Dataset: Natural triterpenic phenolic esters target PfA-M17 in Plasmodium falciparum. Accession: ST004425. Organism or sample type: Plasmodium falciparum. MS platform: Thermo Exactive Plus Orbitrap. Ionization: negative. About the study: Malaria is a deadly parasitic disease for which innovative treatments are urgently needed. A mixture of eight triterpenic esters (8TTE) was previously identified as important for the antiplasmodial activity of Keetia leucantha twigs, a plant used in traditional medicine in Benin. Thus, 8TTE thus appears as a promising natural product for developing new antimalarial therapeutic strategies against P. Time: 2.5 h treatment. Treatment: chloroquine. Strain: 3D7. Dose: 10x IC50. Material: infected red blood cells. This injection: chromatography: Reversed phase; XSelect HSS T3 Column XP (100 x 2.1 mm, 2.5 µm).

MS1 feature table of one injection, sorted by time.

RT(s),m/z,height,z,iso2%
1139,342.208,3.8e5,-,-
1139,283.238,1.0e6,1,-
1139,598.441,4.3e5,-,-
1139,526.420,4.2e5,-,-
1139,321.253,3.5e5,-,-
1140,451.352,3.2e6,1,-
1140,281.222,3.1e6,1,-
1140,311.185,6.6e5,-,-
1140,319.214,4.4e5,-,-
1140,459.342,4.3e5,-,-
1140,499.373,3.7e5,-,-
1140,441.295,3.7e5,-,-
1140,372.249,3.2e5,-,-
1140,381.274,2.3e6,1,-
1140,357.274,1.9e6,1,-
1140,380.206,1.6e6,1,-
1140,415.279,1.3e6,1,-
1140,324.180,8.0e5,-,-
1140,327.264,6.3e5,-,-
1140,374.217,3.5e5,-,-
1140,470.394,3.4e5,-,-
1140,308.197,3.2e5,-,-
1141,387.321,4.0e5,-,-
1141,402.248,3.3e5,-,-
1141,344.206,8.4e5,-,-
1141,568.503,7.5e5,1,-
1141,373.310,6.9e5,-,-
1141,612.529,6.1e5,1,-
1141,559.466,3.5e5,-,-
1142,374.307,3.1e6,1,-
1142,332.243,2.2e6,1,-
1142,346.258,2.1e6,1,-
1142,313.164,2.0e6,1,-
1142,581.487,7.7e5,-,-
1142,554.414,5.7e5,-,-
1142,393.347,5.3e5,-,-
1142,362.253,4.1e5,-,-
1142,595.503,4.1e5,-,-
1142,295.154,3.9e5,-,-
1142,372.310,3.2e5,-,-
